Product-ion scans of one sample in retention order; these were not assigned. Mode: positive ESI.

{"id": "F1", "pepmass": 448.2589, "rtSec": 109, "ions": [[101.0574, 4], [109.1012, 7], [113.0582, 3], [127.0736, 3], [135.0757, 1], [137.0973, 14], [153.0656, 1], [165.0916, 7], [166.1007, 2], [177.0605, 2], [181.0978, 1], [184.1050, 1], [207.1024, 1], [209.1242, 2], [210.1301, 1], [225.1124, 8], [226.1218, 1], [227.1305, 100], [228.1338, 9], [278.1421, 2], [284.1895, 3], [286.2046, 29], [287.2081, 4], [288.2100, 1], [327.1489, 1], [329.0691, 2], [353.1659, 3], [371.1740, 4], [372.1685, 1], [387.1658, 5], [389.1806, 12], [390.1857, 4], [446.2348, 5], [448.2528, 41]]}

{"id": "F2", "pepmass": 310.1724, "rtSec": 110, "ions": [[93.0654, 1], [119.0487, 6], [131.0530, 1], [145.0309, 2], [147.0480, 6], [157.0395, 1], [164.0463, 3], [175.0418, 17], [176.0464, 1], [177.0530, 3], [179.0743, 2], [181.0532, 3], [192.0416, 1], [207.0674, 20], [208.0656, 3], [236.0697, 4], [251.0946, 100], [252.0972, 15], [253.0992, 3], [308.1540, 5]]}

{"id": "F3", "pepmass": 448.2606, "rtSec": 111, "ions": [[101.0598, 4], [109.1006, 3], [113.0604, 1], [127.0742, 3], [137.0966, 14], [138.1008, 1], [165.0936, 7], [225.1139, 8], [226.1172, 2], [227.1303, 100], [228.1332, 10], [269.1361, 1], [278.1423, 4], [286.2033, 34], [287.2067, 6], [371.1769, 2], [387.1674, 2], [389.1806, 11], [390.1884, 2], [446.2368, 1], [448.2547, 30]]}

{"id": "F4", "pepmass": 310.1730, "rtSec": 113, "ions": [[91.0520, 1], [115.0543, 1], [119.0495, 6], [145.0310, 2], [147.0464, 9], [164.0481, 1], [175.0414, 23], [176.0444, 2], [177.0560, 3], [179.0709, 1], [207.0674, 20], [208.0673, 3], [236.0705, 4], [251.0951, 100], [252.0967, 14], [253.1000, 1]]}

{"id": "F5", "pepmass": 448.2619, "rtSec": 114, "ions": [[97.0246, 1], [99.0410, 1], [101.0599, 2], [109.0327, 1], [109.1007, 5], [127.0738, 4], [137.0960, 14], [138.1005, 1], [155.1077, 1], [163.0390, 1], [165.0910, 9], [166.0997, 1], [209.1178, 3], [225.1138, 8], [227.1305, 100], [228.1341, 13], [229.1348, 1], [284.1829, 2], [286.2036, 50], [287.2069, 7], [288.2067, 1], [353.1592, 2], [371.1690, 4], [389.1801, 21], [390.1853, 4], [446.2431, 1]]}

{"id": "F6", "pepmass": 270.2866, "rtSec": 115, "ions": [[105.0729, 72], [112.1087, 59], [113.0587, 100], [121.1020, 60], [137.0568, 45], [139.0716, 52], [145.0318, 61], [151.0490, 34], [163.0417, 78], [182.0777, 50], [193.1181, 37]]}

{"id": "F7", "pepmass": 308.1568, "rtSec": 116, "ions": [[91.0534, 25], [92.0554, 8], [93.0689, 61], [94.0710, 7], [95.0768, 3], [103.0550, 3], [108.0208, 4], [110.0302, 3], [110.0987, 40], [117.0366, 2], [119.0520, 3], [123.1168, 4], [129.0329, 3], [136.0661, 4], [139.0417, 5], [145.0302, 9], [151.0386, 4], [153.0552, 13], [163.0430, 4], [171.0682, 5], [175.0424, 14], [176.0532, 6], [177.0572, 9], [178.0817, 4], [181.0505, 100], [182.0562, 11], [200.0633, 3], [207.0685, 8], [236.0701, 5], [248.1123, 3], [251.0968, 38], [252.0937, 5], [293.1253, 3]]}

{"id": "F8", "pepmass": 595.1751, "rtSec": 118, "ions": [[163.0401, 16], [177.0543, 27], [181.0492, 30], [303.0564, 27], [307.0610, 13], [325.0701, 37], [337.0751, 26], [338.0785, 13], [349.0696, 16], [351.0875, 13], [353.0693, 20], [355.0834, 43], [367.0809, 26], [368.0905, 12], [379.0827, 34], [380.0829, 15], [385.0907, 17], [391.0789, 27], [393.0974, 16], [395.0730, 12], [409.0923, 84], [410.0991, 14], [421.0938, 100], [422.0951, 35], [423.1002, 12], [433.0914, 14], [439.1009, 100], [440.1058, 33], [445.0918, 14], [457.1153, 47], [463.1046, 29], [469.1178, 14], [493.1140, 16], [523.1249, 23], [541.1322, 35], [542.1360, 15]]}

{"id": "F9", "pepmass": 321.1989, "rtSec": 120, "ions": [[76.0316, 5], [117.0330, 14], [137.0602, 3], [138.0613, 3], [145.0294, 54], [146.0314, 8], [147.0539, 4], [149.0600, 9], [150.0608, 4], [163.0673, 3], [177.0557, 100], [178.0585, 14], [179.0541, 4], [191.0365, 4], [200.0119, 6], [211.1464, 3], [247.1488, 10], [248.1293, 19], [249.1279, 5], [265.1600, 6], [304.1697, 4], [321.1945, 26]]}

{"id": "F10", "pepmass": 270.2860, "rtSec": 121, "ions": [[91.0584, 13], [93.0685, 34], [94.0725, 13], [102.1024, 9], [103.0538, 8], [113.0592, 100], [119.0788, 10], [121.1021, 36], [124.0399, 8], [131.0835, 10], [139.0737, 11], [149.0785, 6], [151.0424, 22], [193.1215, 50], [211.1340, 9]]}

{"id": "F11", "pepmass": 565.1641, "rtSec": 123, "ions": [[151.0418, 13], [163.0399, 15], [295.0648, 30], [307.0614, 21], [325.0723, 68], [335.0901, 12], [337.0725, 48], [349.0743, 33], [355.0828, 26], [361.0700, 23], [363.0889, 19], [367.0823, 12], [373.0724, 12], [379.0829, 100], [380.0841, 29], [391.0829, 72], [392.0847, 12], [397.0929, 18], [403.0818, 17], [409.0914, 80], [410.0936, 17], [415.0845, 12], [421.0904, 15], [427.1012, 48], [428.1010, 12], [433.0892, 27], [439.1027, 15], [445.0974, 15], [451.1046, 13], [457.1033, 16], [463.1036, 11], [475.1033, 19], [481.1143, 23], [493.1143, 16], [511.1224, 33], [529.1321, 13]]}

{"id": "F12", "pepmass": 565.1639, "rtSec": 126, "ions": [[151.0412, 98], [163.0411, 82], [234.1133, 18], [251.1401, 57], [295.0764, 46], [307.0621, 35], [325.0711, 79], [326.0761, 17], [337.0737, 57], [338.0751, 19], [349.0723, 35], [355.0815, 36], [361.0705, 25], [379.0833, 100], [380.0840, 30], [391.0837, 46], [392.0809, 18], [397.0946, 41], [403.0822, 39], [409.0913, 72], [410.0978, 20], [421.0936, 27], [427.1020, 49], [433.0917, 37], [439.1032, 22], [445.1025, 25], [451.0970, 36], [457.1013, 21], [469.1138, 35], [475.1034, 26], [481.1067, 21], [493.1136, 28], [511.1233, 24], [529.1334, 20], [562.1935, 19], [563.2189, 27]]}

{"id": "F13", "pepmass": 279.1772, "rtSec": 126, "ions": [[93.0713, 7], [101.0223, 7], [103.0537, 12], [107.0559, 4], [120.0802, 100], [121.0820, 15], [145.0447, 4], [177.0637, 7], [205.0830, 5], [206.0430, 6], [221.0800, 4]]}

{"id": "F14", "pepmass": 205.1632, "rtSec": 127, "ions": [[91.0506, 6], [93.0699, 20], [99.0424, 17], [108.0738, 7], [111.0430, 8], [124.1138, 100], [125.1161, 8], [140.1055, 31], [141.1089, 13]]}

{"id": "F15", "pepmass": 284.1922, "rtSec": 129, "ions": [[91.0541, 1], [92.0495, 2], [97.0665, 1], [99.0428, 1], [101.0609, 3], [105.0680, 4], [107.0850, 9], [109.0998, 2], [110.0713, 3], [113.0562, 2], [124.0524, 2], [125.0605, 3], [135.0811, 29], [137.0609, 34], [138.0628, 3], [152.0832, 23], [153.0844, 3], [163.0758, 2], [179.1066, 5], [181.0949, 3], [197.1166, 2], [207.1007, 3], [212.1288, 1], [225.1153, 100], [226.1188, 11], [227.1272, 5]]}

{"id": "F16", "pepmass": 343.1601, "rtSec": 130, "ions": [[94.0393, 7], [103.0520, 14], [107.0513, 2], [109.1014, 6], [115.0546, 4], [117.0682, 7], [119.0854, 18], [122.0356, 8], [128.0643, 2], [129.0677, 7], [131.0496, 22], [132.0579, 22], [133.0631, 3], [135.0424, 5], [137.0611, 100], [138.0644, 10], [141.0718, 3], [147.0807, 25], [148.0845, 4], [157.0643, 3], [160.0537, 16], [163.0493, 12], [165.0903, 3], [169.0726, 4], [170.0747, 4], [175.0782, 66], [176.0816, 11], [186.0671, 6], [189.0276, 3], [201.0927, 3], [209.0266, 4], [227.1243, 3], [233.0918, 3], [261.0967, 5], [293.1181, 4], [340.2330, 3]]}

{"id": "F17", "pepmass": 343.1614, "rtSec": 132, "ions": [[94.0439, 5], [103.0538, 7], [107.0824, 4], [109.0964, 4], [110.0967, 4], [115.0581, 11], [116.0618, 3], [117.0634, 7], [119.0885, 12], [122.0358, 15], [128.0623, 5], [129.0737, 9], [131.0491, 11], [132.0563, 13], [135.0437, 31], [137.0612, 100], [138.0617, 10], [143.0538, 4], [145.0326, 16], [147.0789, 30], [159.0793, 4], [160.0540, 16], [163.0435, 43], [165.0893, 5], [169.0672, 5], [175.0787, 39], [176.0815, 6], [185.0666, 4], [186.0682, 7], [205.0917, 4], [209.1180, 5], [227.1295, 16], [233.0966, 4], [234.1175, 8], [235.1188, 3], [250.0974, 4]]}

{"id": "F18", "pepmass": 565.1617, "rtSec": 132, "ions": [[137.0926, 18], [295.0600, 43], [307.0611, 44], [308.0666, 23], [325.0743, 95], [326.0742, 17], [337.0747, 51], [349.0770, 19], [351.0869, 17], [355.0822, 53], [362.0792, 19], [365.1005, 19], [375.1042, 18], [379.0839, 100], [380.0860, 34], [391.0775, 46], [397.0939, 71], [403.0886, 37], [409.0912, 46], [410.0925, 22], [415.0918, 22], [421.0913, 58], [427.0986, 33], [433.0881, 38], [434.0878, 22], [439.0975, 49], [445.1015, 25], [451.0965, 20], [457.0972, 20], [469.1118, 31], [475.1025, 19], [493.1204, 18], [511.1263, 40], [529.1399, 21], [562.2144, 19], [563.2650, 17]]}

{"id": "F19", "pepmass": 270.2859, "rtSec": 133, "ions": [[119.0418, 4], [129.1066, 6], [142.0650, 4], [153.0176, 9], [228.2809, 5], [270.2835, 100]]}

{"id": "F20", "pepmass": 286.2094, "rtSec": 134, "ions": [[95.0849, 2], [99.0423, 6], [101.0596, 11], [107.0841, 1], [109.0942, 7], [113.0600, 8], [127.0758, 10], [137.0961, 18], [138.1018, 2], [153.0938, 1], [165.0922, 5], [183.1021, 1], [209.1173, 2], [225.1151, 4], [227.1312, 100], [228.1335, 11], [229.1339, 1]]}

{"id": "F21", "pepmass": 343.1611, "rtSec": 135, "ions": [[91.0544, 3], [103.0527, 11], [107.0457, 4], [115.0574, 5], [117.0704, 7], [119.0858, 13], [120.0938, 2], [122.0387, 13], [128.0635, 7], [129.0701, 10], [130.0719, 3], [131.0504, 12], [132.0578, 18], [133.0654, 3], [137.0613, 100], [138.0635, 11], [141.0694, 4], [145.0640, 3], [146.0734, 2], [147.0819, 20], [157.0692, 2], [158.0755, 2], [160.0520, 15], [161.0562, 2], [163.0768, 8], [169.0665, 3], [175.0774, 64], [176.0789, 7], [186.0692, 7], [187.0793, 3], [201.0991, 2], [233.0991, 3], [234.1066, 2], [250.1012, 2], [261.0922, 7], [278.0920, 2]]}

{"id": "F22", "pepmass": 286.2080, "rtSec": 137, "ions": [[101.0564, 3], [109.1019, 7], [113.0622, 21], [115.0212, 4], [127.0787, 4], [128.9924, 7], [135.0825, 6], [137.0895, 16], [138.0929, 3], [145.0508, 3], [152.0873, 3], [153.0862, 3], [165.0908, 6], [177.0693, 4], [201.0077, 4], [219.0233, 5], [225.1160, 12], [226.1124, 3], [227.1292, 100], [228.1345, 6], [229.1465, 4], [237.0310, 4], [284.3074, 6]]}

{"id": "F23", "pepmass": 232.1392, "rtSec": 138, "ions": [[91.0528, 23], [92.0555, 6], [93.0682, 55], [94.0723, 6], [105.0324, 42], [106.0366, 11], [110.0958, 35], [111.1014, 2], [232.1356, 100]]}

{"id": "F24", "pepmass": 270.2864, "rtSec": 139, "ions": [[98.9761, 10], [109.0369, 7], [116.0559, 6], [153.0222, 6], [203.0164, 6], [226.2610, 5], [270.2838, 100]]}

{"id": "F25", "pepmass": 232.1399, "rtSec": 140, "ions": [[91.0528, 43], [92.0557, 4], [93.0688, 85], [94.0708, 10], [95.0732, 4], [105.0335, 100], [106.0417, 6], [108.0833, 2], [110.0964, 86], [111.0981, 11], [117.0743, 2]]}

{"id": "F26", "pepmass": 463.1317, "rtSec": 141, "ions": [[112.0749, 3], [163.0366, 5], [177.0576, 3], [301.0747, 3], [303.0531, 49], [311.0826, 4], [313.0730, 67], [314.0769, 21], [315.0781, 4], [325.0734, 6], [327.0807, 5], [328.0576, 4], [329.0766, 4], [338.0820, 5], [339.0842, 7], [340.0925, 3], [343.0821, 100], [344.0840, 22], [353.1008, 21], [366.0782, 3], [367.0829, 30], [368.0844, 11], [369.0938, 3], [373.0877, 5], [379.0804, 15], [380.0796, 6], [381.1002, 7], [391.0854, 5], [397.0961, 8], [398.0929, 5], [409.0922, 19], [410.1018, 3], [427.1021, 31], [428.1063, 8], [445.1111, 11], [446.1129, 4]]}

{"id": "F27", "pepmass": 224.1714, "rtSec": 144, "ions": [[91.0540, 27], [93.0691, 34], [94.0690, 9], [95.0766, 9], [96.0825, 12], [98.0994, 4], [98.9696, 8], [109.1013, 7], [117.0812, 6], [124.1120, 100], [140.1095, 31], [141.1113, 8], [224.1698, 10]]}

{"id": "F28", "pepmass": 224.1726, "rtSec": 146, "ions": [[91.0525, 36], [92.0592, 5], [93.0689, 59], [94.0687, 9], [95.0835, 3], [96.0803, 7], [98.0988, 4], [109.0923, 7], [119.0818, 2], [124.1132, 100], [125.1172, 10], [137.0977, 3], [140.1077, 20], [141.1069, 3], [165.0842, 2], [210.1533, 3], [224.1686, 23]]}

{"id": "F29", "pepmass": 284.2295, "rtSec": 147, "ions": [[101.0557, 16], [105.0730, 8], [107.0840, 14], [109.0956, 9], [113.0589, 23], [121.0625, 10], [125.0981, 32], [151.0556, 19], [163.1127, 8], [165.1280, 6], [166.0931, 8], [199.0754, 9], [209.1501, 5], [223.1427, 7], [225.1483, 100], [226.1617, 14], [227.1674, 45], [228.1675, 14], [251.1717, 8]]}

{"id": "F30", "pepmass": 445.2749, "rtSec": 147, "ions": [[119.0832, 6], [122.0986, 14], [147.0344, 6], [163.0373, 8], [164.0619, 6], [171.1155, 14], [177.0577, 13], [197.0782, 6], [209.1080, 9], [224.1719, 12], [244.1431, 8], [261.0772, 8], [280.1781, 7], [284.1216, 16], [286.1666, 6], [287.0614, 9], [299.0603, 6], [308.1655, 10], [310.1462, 9], [324.2172, 10], [329.0578, 11], [339.1314, 13], [356.7127, 7], [357.1703, 6], [361.1816, 8], [362.1965, 24], [363.1843, 24], [367.1991, 7], [389.7249, 6], [397.2074, 8], [402.7225, 10], [436.2475, 8], [441.2144, 7], [442.1684, 12], [443.2378, 100], [443.7397, 25]]}

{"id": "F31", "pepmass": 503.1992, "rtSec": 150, "ions": [[133.0664, 14], [137.0612, 100], [138.0642, 9], [147.0801, 7], [161.0625, 7], [175.0773, 42], [187.0791, 11], [199.0786, 23], [203.0879, 6], [219.0826, 22], [220.0876, 5], [231.0825, 19], [232.0891, 9], [247.0801, 19], [248.0854, 9], [251.1087, 68], [252.1100, 11], [259.0772, 22], [260.0828, 17], [261.0925, 7], [263.1079, 21], [264.1058, 8], [276.0802, 14], [277.0899, 10], [279.1047, 57], [280.1097, 20], [291.1020, 41], [292.1111, 33], [295.1314, 11], [296.1153, 7], [297.1086, 7], [308.1057, 11], [311.1285, 54], [312.1328, 11], [323.1305, 35], [324.1328, 7]]}

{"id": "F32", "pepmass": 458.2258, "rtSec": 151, "ions": [[119.0597, 4], [146.0352, 2], [147.0503, 1], [161.0570, 1], [162.0685, 2], [189.0580, 2], [217.1007, 2], [245.1025, 3], [249.0969, 3], [252.1106, 2], [262.1010, 3], [265.0975, 2], [273.0945, 3], [277.1000, 3], [278.0870, 3], [279.0688, 2], [290.0948, 4], [291.1103, 3], [293.0847, 2], [294.1003, 2], [305.1080, 4], [306.1241, 2], [307.0938, 3], [309.1136, 8], [331.0863, 2], [349.1077, 2], [350.1152, 2], [366.1160, 6], [367.1152, 2], [369.1340, 22], [370.1373, 5], [381.1335, 100], [382.1386, 22], [383.1384, 7], [399.1438, 38], [400.1466, 7]]}

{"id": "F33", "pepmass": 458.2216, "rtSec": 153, "ions": [[137.0603, 2], [161.0608, 1], [217.1000, 1], [245.0990, 2], [246.1012, 1], [249.0944, 2], [262.0980, 2], [263.1002, 1], [273.0946, 2], [276.0813, 2], [277.0935, 5], [290.0965, 2], [291.1016, 3], [294.0922, 3], [305.1090, 3], [306.1189, 1], [307.0968, 2], [309.1129, 6], [310.1190, 2], [337.1107, 2], [349.1118, 2], [350.1121, 2], [366.1119, 5], [369.1334, 19], [370.1373, 5], [381.1337, 100], [382.1381, 21], [383.1374, 3], [399.1429, 31], [400.1472, 8], [401.1491, 1], [458.2186, 1]]}

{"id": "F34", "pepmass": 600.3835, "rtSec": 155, "ions": [[104.1058, 2], [105.0707, 1], [107.0860, 1], [113.0607, 31], [114.0631, 1], [119.0853, 1], [127.0388, 1], [131.0855, 1], [133.1018, 1], [141.0557, 3], [142.0621, 1], [143.0728, 1], [145.1004, 1], [157.1021, 1], [159.0704, 1], [185.1346, 1], [187.1461, 1], [201.1376, 1], [253.1985, 1], [275.1649, 1], [281.1895, 1], [293.1794, 1], [299.2026, 1], [302.0759, 1], [303.0785, 1], [325.2157, 1], [343.2269, 6], [344.2287, 1], [345.2419, 1], [361.2369, 10], [362.2408, 3], [363.2545, 1], [422.3264, 6], [423.3289, 2], [523.2914, 1], [600.3759, 100]]}

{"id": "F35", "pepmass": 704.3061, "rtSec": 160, "ions": [[91.0552, 18], [93.0691, 11], [97.1078, 13], [107.0871, 15], [119.0851, 14], [129.0942, 12], [133.1031, 33], [134.1095, 16], [137.0704, 13], [145.1017, 39], [146.1048, 14], [147.0501, 14], [147.1182, 12], [159.1180, 31], [163.0420, 21], [169.1032, 12], [171.1191, 16], [172.0435, 25], [173.1336, 12], [177.0587, 13], [183.1218, 24], [187.1490, 17], [197.1389, 17], [199.1546, 18], [205.1219, 12], [219.1223, 13], [225.1690, 69], [226.1720, 21], [231.1445, 13], [253.1946, 29], [271.2086, 22], [299.2059, 100], [300.2077, 29], [301.2117, 13], [420.2321, 16], [541.2283, 13]]}

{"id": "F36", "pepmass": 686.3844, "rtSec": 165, "ions": [[104.1058, 9], [107.0840, 3], [113.0600, 56], [114.0626, 3], [115.0437, 2], [119.0854, 4], [127.0410, 2], [141.0555, 7], [142.0639, 4], [145.1006, 3], [209.1225, 2], [253.1922, 2], [275.1660, 2], [281.1830, 2], [286.0488, 4], [287.0509, 5], [301.0732, 43], [302.0765, 36], [303.0806, 24], [304.0843, 3], [343.2266, 12], [345.2387, 2], [361.2363, 17], [362.2434, 4], [363.2542, 3], [420.3137, 5], [422.3288, 13], [423.3311, 4], [582.3587, 5], [600.3743, 13], [601.3768, 5], [640.3649, 3], [642.3831, 100], [643.3878, 43], [644.3901, 9], [684.3569, 3]]}

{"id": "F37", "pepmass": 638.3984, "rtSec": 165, "ions": [[91.0491, 3], [93.0701, 4], [96.0804, 17], [107.0821, 3], [120.0819, 3], [121.0257, 3], [123.1221, 3], [124.1124, 100], [125.1154, 10], [142.1238, 34], [161.0630, 3], [163.0431, 3], [177.0638, 3], [225.0697, 3], [235.0757, 3], [236.1093, 3], [238.1441, 14], [239.1525, 12], [253.2169, 3], [359.1854, 3], [440.3063, 10], [442.3326, 3], [458.3272, 65], [459.3300, 27], [460.3413, 46], [461.3500, 15], [462.3569, 5], [468.2538, 3], [474.1299, 3], [475.2784, 4], [476.3362, 29], [477.3376, 9], [478.3355, 4], [620.3751, 5], [636.3657, 10], [638.3904, 92]]}

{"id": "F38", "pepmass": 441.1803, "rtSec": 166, "ions": [[133.1000, 7], [147.0404, 8], [191.0709, 12], [192.0804, 4], [203.0593, 3], [211.0786, 4], [230.1624, 4], [234.1154, 5], [235.1254, 3], [237.0844, 3], [241.1115, 4], [245.0930, 3], [261.0956, 3], [271.0405, 4], [287.0370, 8], [289.0552, 29], [290.0475, 3], [291.0654, 3], [355.1707, 25], [356.1822, 5], [379.1760, 10], [383.1072, 12], [397.1854, 86], [398.1835, 17], [399.1891, 5], [439.2319, 16], [441.1744, 100]]}

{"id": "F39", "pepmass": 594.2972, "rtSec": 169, "ions": [[91.0500, 2], [107.0836, 2], [109.0277, 1], [109.1002, 4], [119.0540, 3], [122.0771, 1], [124.1161, 1], [137.0974, 9], [138.1062, 1], [147.0447, 40], [148.0510, 5], [163.0455, 2], [165.0921, 3], [171.0555, 1], [173.0627, 2], [177.0550, 5], [189.0622, 2], [191.0737, 18], [192.0716, 3], [209.1157, 2], [227.1314, 5], [255.1784, 1], [269.1395, 2], [278.1660, 2], [299.1439, 1], [301.0712, 2], [327.1477, 2], [353.1597, 2], [371.1742, 9], [372.1743, 2], [373.1753, 1], [430.2409, 1], [517.2053, 3], [535.2145, 7], [536.2202, 3], [594.2883, 100]]}

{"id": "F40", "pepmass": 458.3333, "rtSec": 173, "ions": [[93.0701, 4], [95.0852, 2], [121.0790, 2], [124.1125, 15], [125.1145, 3], [135.1089, 2], [137.0617, 2], [142.1226, 26], [143.0873, 3], [145.0457, 2], [148.1690, 3], [163.0345, 4], [177.0579, 4], [187.1443, 2], [192.0773, 3], [199.0473, 2], [201.0911, 3], [207.0741, 2], [209.1151, 2], [227.1105, 2], [238.1437, 9], [239.1592, 4], [253.1960, 3], [258.1357, 2], [266.1797, 3], [269.1158, 4], [309.6969, 2], [311.1202, 3], [343.2118, 2], [346.2079, 3], [381.1612, 2], [412.2091, 3], [415.2042, 2], [421.2310, 2], [438.1891, 2], [458.3267, 100]]}

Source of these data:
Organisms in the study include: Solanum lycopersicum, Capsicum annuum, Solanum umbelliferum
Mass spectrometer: micrOTOF-Q II
Preparation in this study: Tissue extracted in 2:2:1 ethyl acetate:methanol:water with bead beating, dried, resuspended in 9:1 methanol:water; Agilent 1290 UHPLC, C18 Kinetex column, Bruker QTOF ESI positive, DDA.
Study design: Untargeted LC-MS/MS metabolomics of dissected aerial tissues of nightshade plants (tomato, pepper, bluewitch nightshade) to map metabolite distribution across plant parts for 3D ion maps. Tissue types such as leaf, stem, flower and fruit are compared.
Sample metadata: extract: ethyl acetate:methanol:water 2:2:1; material: stem
Dataset: 3D Nightshades MTQ
Repository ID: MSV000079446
